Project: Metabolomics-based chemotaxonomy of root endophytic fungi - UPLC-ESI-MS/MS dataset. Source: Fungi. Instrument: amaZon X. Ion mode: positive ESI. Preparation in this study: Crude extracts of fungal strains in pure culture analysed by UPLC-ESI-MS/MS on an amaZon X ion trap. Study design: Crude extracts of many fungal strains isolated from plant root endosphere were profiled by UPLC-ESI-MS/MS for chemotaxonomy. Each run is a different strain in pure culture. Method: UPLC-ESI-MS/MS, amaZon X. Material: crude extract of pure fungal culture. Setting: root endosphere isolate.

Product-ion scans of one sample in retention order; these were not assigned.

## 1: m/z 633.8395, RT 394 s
over 50%: m/z 533.1073 / 557.0540 / 575.1072
15 to 50%: m/z 507.1158 / 531.1495 / 534.0874 / 573.1172 / 599.0967 / 615.1003 / 617.1135

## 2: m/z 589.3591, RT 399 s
over 50%: m/z 515.1626 / 547.1567 / 556.1072 / 571.1288
15 to 50%: m/z 516.1781 / 548.1389 / 572.1414
up to 15%: m/z 497.1526 / 557.1067 / 573.1611

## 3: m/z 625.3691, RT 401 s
over 50%: m/z 593.0673 / 594.0594
15 to 50%: m/z 575.0376 / 576.0784 / 595.0781 / 607.1085
up to 15%: m/z 553.0435 / 583.1537 / 605.9656 / 608.0526

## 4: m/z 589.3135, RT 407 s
over 50%: m/z 529.1310 / 547.1101 / 571.1090
15 to 50%: m/z 515.1494 / 530.1927 / 552.1100 / 553.1628 / 556.1256 / 570.1302 / 572.1061

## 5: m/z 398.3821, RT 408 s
over 50%: m/z 253.1097 / 327.2853 / 380.2430 / 381.2133
15 to 50%: m/z 142.0908 / 157.0824 / 287.9409 / 363.0492 / 368.3044 / 381.0217

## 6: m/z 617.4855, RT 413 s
over 50%: m/z 575.1265 / 585.1239 / 599.1271
15 to 50%: m/z 557.1343 / 567.1558 / 576.1520 / 586.1002 / 598.1280 / 600.0853 / 601.1030

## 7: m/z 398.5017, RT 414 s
over 50%: m/z 237.1103 / 253.1583 / 361.1891 / 379.2418 / 379.8572 / 380.2045 / 382.1377
15 to 50%: m/z 209.0856 / 381.0798 / 381.3477

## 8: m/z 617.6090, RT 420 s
over 50%: m/z 577.1448 / 601.1084
15 to 50%: m/z 586.1169 / 600.1449
up to 15%: m/z 527.1112 / 545.1204 / 559.1481 / 569.1564 / 585.0933 / 599.1066

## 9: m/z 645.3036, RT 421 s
over 50%: m/z 586.1283 / 587.0931 / 609.1133 / 610.1432 / 627.1448
15 to 50%: m/z 568.0828 / 585.1766 / 588.0820 / 608.0906 / 628.0814

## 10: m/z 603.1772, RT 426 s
over 50%: m/z 529.1136 / 561.1575
15 to 50%: m/z 530.1288 / 543.1533 / 553.1105 / 566.1368 / 567.1228 / 571.0715 / 584.1382 / 585.1173

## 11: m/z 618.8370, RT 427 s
over 50%: m/z 577.1415 / 601.1179
15 to 50%: m/z 529.0935 / 578.1205 / 585.1089 / 586.1161 / 600.1030 / 602.1198
up to 15%: m/z 545.1362 / 575.1698

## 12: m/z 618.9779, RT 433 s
over 50%: m/z 577.1705 / 601.1149
15 to 50%: m/z 559.1542 / 560.1804 / 578.1172 / 583.1345 / 586.1290 / 600.1517 / 602.1149
up to 15%: m/z 585.0820

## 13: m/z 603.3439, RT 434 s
over 50%: m/z 563.1212 / 587.0940
15 to 50%: m/z 529.1156 / 543.1613 / 545.1376 / 561.1813 / 562.1755 / 569.1163 / 572.1113 / 585.1573

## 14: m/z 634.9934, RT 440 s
over 50%: m/z 591.1284 / 615.1213 / 617.1244
15 to 50%: m/z 573.1400 / 575.1293 / 592.0946 / 599.1096 / 603.0875 / 616.0984 / 618.0694

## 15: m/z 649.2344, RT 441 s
over 50%: m/z 607.1290 / 617.1123 / 618.1215
15 to 50%: m/z 559.1090 / 616.1539 / 630.0852 / 631.1122 / 632.1215
up to 15%: m/z 589.1385 / 599.1478

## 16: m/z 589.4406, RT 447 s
over 50%: m/z 529.1353 / 571.1155
15 to 50%: m/z 530.1378 / 547.1581 / 570.1559 / 572.0898
up to 15%: m/z 501.1863 / 511.1458 / 515.1702 / 573.1486

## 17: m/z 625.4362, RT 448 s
over 50%: m/z 583.0618 / 591.9940 / 607.1065 / 610.0957
15 to 50%: m/z 552.9844 / 580.8572 / 593.0522 / 595.1983 / 608.0563 / 610.9878

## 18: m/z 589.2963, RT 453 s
over 50%: m/z 529.1430 / 570.1587 / 571.1241
15 to 50%: m/z 511.1234 / 530.1497 / 547.1010 / 572.0989
up to 15%: m/z 501.1465 / 502.1610 / 553.1011

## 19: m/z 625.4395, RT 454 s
over 50%: m/z 607.1156
15 to 50%: m/z 553.1173 / 583.1177 / 592.0840 / 593.0670 / 595.0552 / 608.1277 / 609.1461 / 610.1102
up to 15%: m/z 579.0372

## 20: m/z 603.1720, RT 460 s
over 50%: m/z 561.1801 / 585.1592
15 to 50%: m/z 543.1857 / 562.1372 / 567.1394 / 568.1512 / 584.1464 / 586.1230
up to 15%: m/z 566.1409 / 570.1096

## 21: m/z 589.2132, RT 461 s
over 50%: m/z 529.1332 / 570.1567 / 571.1104
15 to 50%: m/z 501.1265 / 530.1157 / 547.1111 / 572.0955
up to 15%: m/z 511.1156 / 531.1410 / 573.1405

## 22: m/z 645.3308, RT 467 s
over 50%: m/z 603.1492
15 to 50%: m/z 545.1486 / 569.0942 / 585.1650 / 586.1117 / 587.0764 / 604.1281 / 626.1559 / 627.1149 / 628.1664

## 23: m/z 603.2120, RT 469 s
over 50%: m/z 561.1688 / 585.1449
15 to 50%: m/z 562.1276 / 586.1178
up to 15%: m/z 511.1410 / 529.1353 / 530.1484 / 543.1440 / 563.1364 / 587.1901

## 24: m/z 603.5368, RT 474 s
over 50%: m/z 561.1613
15 to 50%: m/z 562.1549 / 585.1505 / 586.1279
up to 15%: m/z 511.0794 / 529.1094 / 530.1147 / 543.1093 / 563.1366 / 587.1798

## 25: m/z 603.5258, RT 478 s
over 50%: m/z 561.1960 / 585.1569
15 to 50%: m/z 562.1763 / 586.1340
up to 15%: m/z 511.1934 / 529.1936 / 543.1772 / 544.1447 / 563.2129 / 587.1112

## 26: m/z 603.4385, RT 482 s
over 50%: m/z 561.1573
15 to 50%: m/z 562.1542 / 585.1484
up to 15%: m/z 529.1136 / 543.1287 / 563.1704 / 570.1523 / 584.2229 / 586.1030 / 587.1472

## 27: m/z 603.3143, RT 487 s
over 50%: m/z 561.1612 / 585.1367
15 to 50%: m/z 562.1049 / 586.1547
up to 15%: m/z 529.1659 / 543.1785 / 563.1250 / 567.1434 / 570.1259 / 584.1886

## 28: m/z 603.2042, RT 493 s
over 50%: m/z 561.1523 / 585.1383
15 to 50%: m/z 562.1394 / 584.1685 / 586.1482
up to 15%: m/z 529.1463 / 543.1809 / 563.1508 / 570.1649 / 571.1008

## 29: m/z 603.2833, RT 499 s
over 50%: m/z 561.1432 / 585.1348
15 to 50%: m/z 562.1259 / 584.1724 / 586.1068
up to 15%: m/z 529.1489 / 543.1927 / 552.1593 / 563.1475 / 570.1062

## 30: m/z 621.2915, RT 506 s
over 50%: m/z 589.0389 / 591.0244 / 606.0293
15 to 50%: m/z 590.0175 / 607.0463
up to 15%: m/z 563.0415 / 563.4031 / 592.1298 / 597.8706 / 603.0497

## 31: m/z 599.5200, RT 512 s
over 50%: m/z 541.1700 / 567.1210 / 583.1167
15 to 50%: m/z 509.1380 / 551.1268 / 568.0780
up to 15%: m/z 511.1379 / 533.1366 / 565.1781 / 582.1140

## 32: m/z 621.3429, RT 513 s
over 50%: m/z 602.2601
15 to 50%: m/z 545.1367 / 581.0043 / 589.0975 / 590.0359 / 591.0496 / 603.1638 / 603.9849 / 605.0720 / 607.0813

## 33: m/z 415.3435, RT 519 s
over 50%: m/z 119.1236
15 to 50%: m/z 277.0435 / 295.0626
up to 15%: m/z 117.0695 / 120.1402 / 127.1031 / 133.0450 / 151.0479 / 279.0869 / 397.2327

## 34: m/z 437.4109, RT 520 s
over 50%: m/z 303.1074
15 to 50%: m/z 304.0248
up to 15%: m/z 169.0326 / 259.0161 / 273.2792 / 294.9380 / 321.0219 / 407.1887 / 418.2276 / 421.3163

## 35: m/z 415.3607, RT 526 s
over 50%: m/z 119.1338
15 to 50%: m/z 295.0332 / 397.1391
up to 15%: m/z 120.1029 / 127.0532 / 133.0893 / 259.0402 / 277.0424 / 279.0684 / 360.0485

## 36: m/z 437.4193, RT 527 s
over 50%: m/z 303.0696
15 to 50%: m/z 239.1110 / 391.2184 / 419.1290 / 420.2432 / 421.3003
up to 15%: m/z 377.6790 / 401.2334 / 407.2814 / 418.1711

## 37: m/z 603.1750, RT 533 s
over 50%: m/z 561.1724 / 569.1208 / 570.1178 / 585.1211
15 to 50%: m/z 562.1465 / 584.1432 / 586.1189
up to 15%: m/z 543.2090 / 568.1632 / 571.1242

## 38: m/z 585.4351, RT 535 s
over 50%: m/z 553.1052
15 to 50%: m/z 554.0923 / 567.1101 / 570.1073 / 571.0828
up to 15%: m/z 540.0754 / 551.1392 / 552.1509 / 555.1505 / 557.1078

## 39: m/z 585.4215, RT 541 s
over 50%: m/z 553.1276 / 554.1125 / 557.1150
15 to 50%: m/z 555.1121 / 558.1149 / 567.1248 / 568.1151
up to 15%: m/z 539.0767 / 543.1251 / 570.1113

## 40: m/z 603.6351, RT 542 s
over 50%: m/z 561.1493 / 585.1159
15 to 50%: m/z 562.1355 / 586.1085
up to 15%: m/z 529.1195 / 543.1600 / 563.1881 / 570.1001 / 571.1053 / 584.1427

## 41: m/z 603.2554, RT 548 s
over 50%: m/z 561.1743 / 585.1255
15 to 50%: m/z 562.1480 / 586.1764
up to 15%: m/z 529.1677 / 543.1794 / 563.1687 / 570.1432 / 584.1968 / 587.1151

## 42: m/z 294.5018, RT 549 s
over 50%: m/z 276.2251
15 to 50%: m/z 147.1231 / 259.2069 / 264.3041 / 277.2624
up to 15%: m/z 105.0847 / 121.1159 / 233.2762 / 248.1007 / 265.2835

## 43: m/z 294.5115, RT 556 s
over 50%: m/z 248.0724 / 276.2404
15 to 50%: m/z 100.1030 / 264.2512 / 275.1873 / 277.2067
up to 15%: m/z 133.1373 / 147.1552 / 207.9819 / 233.1751

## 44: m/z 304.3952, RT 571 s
over 50%: m/z 212.2279 / 284.3069
15 to 50%: m/z 280.8120
up to 15%: m/z 254.2041 / 256.3220 / 266.2538 / 283.8920 / 285.2463 / 286.2062 / 289.1681

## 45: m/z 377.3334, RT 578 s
over 50%: m/z 345.0742
15 to 50%: m/z 346.0479 / 359.0800
up to 15%: m/z 317.0578 / 327.0599 / 335.0473 / 341.0441 / 344.1333 / 360.0609

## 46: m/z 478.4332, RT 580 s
over 50%: m/z 337.2996 / 460.2417
15 to 50%: m/z 338.3344 / 371.2324 / 430.0168 / 430.9933 / 459.2578 / 461.2556
up to 15%: m/z 372.1138 / 431.9700

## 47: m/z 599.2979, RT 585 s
over 50%: m/z 557.1528 / 581.1113
15 to 50%: m/z 558.1322 / 582.0817
up to 15%: m/z 543.1155 / 549.1465 / 550.1210 / 559.0663 / 580.1063 / 583.1383

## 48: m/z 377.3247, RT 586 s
over 50%: m/z 345.0502
15 to 50%: m/z 346.0259 / 359.0701
up to 15%: m/z 317.1132 / 327.0737 / 334.9989 / 341.0484 / 344.0952 / 360.0352

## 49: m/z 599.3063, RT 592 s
over 50%: m/z 557.1015 / 581.0993
15 to 50%: m/z 558.1106 / 580.0935 / 582.0991
up to 15%: m/z 543.1194 / 549.0942 / 550.1089 / 559.1605 / 567.1219

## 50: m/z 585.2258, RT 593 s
over 50%: m/z 543.1332 / 567.0851
15 to 50%: m/z 525.1031 / 544.0974 / 566.1319 / 568.1016
up to 15%: m/z 526.1383 / 537.1453 / 548.1179 / 569.0862

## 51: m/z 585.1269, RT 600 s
over 50%: m/z 543.1093 / 567.1100
15 to 50%: m/z 525.1370 / 566.1049 / 568.0726
up to 15%: m/z 526.1625 / 544.1134 / 548.0662 / 553.1008 / 569.0771

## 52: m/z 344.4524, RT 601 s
over 50%: m/z 120.0853 / 300.2776
15 to 50%: m/z 186.1951 / 240.1594 / 303.0882 / 327.2303
up to 15%: m/z 163.0967 / 244.8395 / 270.3302 / 326.1906

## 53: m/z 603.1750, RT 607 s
over 50%: m/z 561.1297
15 to 50%: m/z 562.1141 / 585.1147 / 586.1099
up to 15%: m/z 529.1027 / 543.1179 / 570.1232 / 583.4362 / 584.1284 / 587.1721

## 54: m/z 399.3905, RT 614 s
over 50%: m/z 299.1124
15 to 50%: m/z 199.0262
up to 15%: m/z 283.1619 / 296.3296 / 300.1192 / 341.0258 / 355.1255 / 381.2845 / 381.6920 / 383.2217

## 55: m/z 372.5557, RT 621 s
over 50%: m/z 116.1557 / 300.2519
15 to 50%: m/z 282.2506 / 283.3253 / 301.2756 / 354.3489
up to 15%: m/z 117.1425 / 265.2405 / 336.3672 / 355.2821

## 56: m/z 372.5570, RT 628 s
over 50%: m/z 283.2604 / 300.2727
15 to 50%: m/z 116.1496 / 282.2677 / 284.2817 / 354.3202
up to 15%: m/z 301.2658 / 310.2739 / 336.3727 / 355.2902

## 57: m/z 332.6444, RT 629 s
over 50%: m/z 240.2533
up to 15%: m/z 275.1400 / 296.3349 / 309.7413 / 313.2245 / 314.3196 / 315.2596

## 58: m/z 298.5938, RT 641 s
over 50%: m/z 139.1079 / 238.8654 / 261.1783 / 268.2669 / 280.3071
15 to 50%: m/z 136.1468 / 198.9280 / 210.9905 / 252.8331 / 287.8015

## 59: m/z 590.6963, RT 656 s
over 50%: m/z 573.2819
15 to 50%: m/z 574.3071
up to 15%: m/z 291.2233 / 335.2519 / 447.2526 / 448.2577 / 485.2150 / 529.3704 / 572.5203 / 575.1545

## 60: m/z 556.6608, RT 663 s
over 50%: m/z 371.1940
15 to 50%: m/z 478.2455 / 539.3444 / 540.2687
up to 15%: m/z 177.1053 / 283.1879 / 372.1838 / 445.4896 / 528.2001 / 538.5085
